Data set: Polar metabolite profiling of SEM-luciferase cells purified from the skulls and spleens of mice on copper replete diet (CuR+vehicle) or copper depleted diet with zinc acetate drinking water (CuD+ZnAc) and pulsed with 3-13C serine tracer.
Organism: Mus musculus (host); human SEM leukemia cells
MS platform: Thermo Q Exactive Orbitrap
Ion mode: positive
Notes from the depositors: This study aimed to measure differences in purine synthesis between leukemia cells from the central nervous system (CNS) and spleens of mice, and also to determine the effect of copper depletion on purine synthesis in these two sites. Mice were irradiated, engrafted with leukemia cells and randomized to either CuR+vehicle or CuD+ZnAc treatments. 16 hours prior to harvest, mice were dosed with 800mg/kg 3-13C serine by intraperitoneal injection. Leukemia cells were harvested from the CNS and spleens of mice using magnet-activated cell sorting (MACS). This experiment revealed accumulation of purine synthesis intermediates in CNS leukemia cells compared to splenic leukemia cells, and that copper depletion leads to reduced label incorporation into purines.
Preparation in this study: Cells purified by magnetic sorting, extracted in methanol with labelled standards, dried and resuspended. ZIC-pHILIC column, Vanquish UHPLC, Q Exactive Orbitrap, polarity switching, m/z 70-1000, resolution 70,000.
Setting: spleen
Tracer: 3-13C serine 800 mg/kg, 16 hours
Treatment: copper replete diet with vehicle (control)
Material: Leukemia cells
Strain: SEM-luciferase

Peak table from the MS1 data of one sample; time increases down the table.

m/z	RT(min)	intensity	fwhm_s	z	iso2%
309.029	10.25	2.8e5	39	-	-
184.027	10.25	2.7e5	13	-	-
315.068	10.25	2.7e5	20	-	-
237.011	10.25	2.6e5	14	-	-
470.024	10.25	2.1e5	15	-	-
171.005	10.25	1.8e5	17	-	-
318.068	10.25	1.6e5	9	-	-
308.079	10.25	1.2e5	18	-	-
110.071	10.25	1.2e5	20	-	-
259.037	10.25	1.1e5	18	-	-
367.075	10.27	8.6e5	40	-	-
219.002	10.27	6.3e5	13	-	-
251.179	10.27	1.9e5	113	-	-
226.068	10.27	1.6e5	14	-	-
328.991	10.27	1.5e5	20	-	-
709.482	10.27	1.4e5	18	-	-
278.078	10.29	4.2e5	21	-	-
451.141	10.29	1.9e5	21	-	-
156.149	10.29	1.7e5	41	-	-
109.076	10.29	1.7e5	44	-	-
403.008	10.29	1.3e5	10	-	-
150.112	10.29	1.2e5	29	-	-
205.080	10.31	5.8e5	15	-	-
388.011	10.31	4.9e5	14	-	-
313.018	10.31	2.2e5	14	-	-
621.406	10.31	1.4e5	15	-	-
287.030	10.31	1.4e5	7	-	-
472.310	10.31	1.3e5	17	-	-
614.450	10.31	1.1e5	8	-	-
126.127	10.31	1.1e5	23	-	-
360.123	10.33	3.2e5	16	-	-
491.060	10.35	2.2e5	26	-	-
432.041	10.35	1.8e5	16	-	-
444.283	10.35	1.6e5	38	-	-
393.990	10.35	1.3e5	6	-	-
142.086	10.35	1.2e5	25	-	-
386.143	10.35	1.1e5	10	-	-
721.473	10.37	1.4e6	171	1	-
273.029	10.37	1.1e6	13	-	-
303.036	10.37	8.4e5	17	-	-
252.987	10.37	4.5e5	8	-	-
184.064	10.37	4.3e5	54	-	-
428.359	10.37	4.1e5	246	-	-
363.075	10.37	3.2e5	71	-	-
437.067	10.37	3.0e5	33	-	-
554.045	10.37	2.6e5	14	-	-
346.108	10.37	2.5e5	16	-	-
181.008	10.37	2.4e5	9	-	-
198.075	10.37	2.0e5	98	-	-
164.127	10.37	1.9e5	71	-	-
305.039	10.37	1.7e5	29	-	-
157.169	10.37	1.7e5	44	-	-
231.006	10.37	1.6e5	7	-	-
134.117	10.37	1.6e5	22	-	-
160.096	10.37	1.5e5	10	-	-
156.101	10.37	1.4e5	7	-	-
195.076	10.37	1.4e5	38	-	-
123.080	10.37	1.3e5	12	-	-
350.055	10.39	2.8e5	24	-	-
354.320	10.39	2.5e5	115	-	-
418.998	10.39	2.3e5	9	-	-
333.031	10.39	2.2e5	76	-	-
610.992	10.39	2.0e5	9	-	-
849.070	10.39	2.0e5	8	-	-
306.070	10.39	1.8e5	16	-	-
192.049	10.39	1.6e5	17	-	-
248.071	10.39	1.6e5	22	-	-
343.279	10.39	1.5e5	148	-	-
269.203	10.39	1.5e5	13	-	-
141.065	10.39	1.4e5	18	-	-
256.169	10.39	1.4e5	22	-	-
142.122	10.39	1.4e5	22	-	-
730.030	10.41	3.7e5	10	-	-
155.106	10.41	1.7e5	43	-	-
442.338	10.41	1.4e5	25	-	-
150.058	10.45	1.6e5	47	-	-
113.034	10.45	1.5e5	15	-	-
200.183	10.45	1.4e5	33	-	-
186.015	10.47	5.7e5	13	-	-
292.972	10.47	3.0e5	24	-	-
665.005	10.47	1.5e5	8	-	-
283.181	10.47	1.1e5	9	-	-
156.080	10.47	1.1e5	11	-	-
808.981	10.48	5.2e5	14	-	-
307.021	10.48	3.2e5	14	-	-
227.063	10.48	2.1e5	21	-	-
198.184	10.48	1.9e5	104	-	-
604.983	10.48	1.7e5	11	-	-
782.537	10.48	1.6e5	38	-	-
138.068	10.48	1.6e5	45	-	-
790.010	10.48	1.3e5	7	-	-
127.050	10.48	1.3e5	29	-	-
184.006	10.48	1.2e5	16	-	-
89.115	10.50	3.3e5	86	-	-
725.892	10.50	2.5e5	16	-	-
190.107	10.50	2.0e5	46	-	-
165.050	10.50	1.5e5	10	-	-
388.235	10.50	1.5e5	76	-	-
247.160	10.50	1.5e5	31	-	-
91.713	10.50	1.3e5	15	-	-
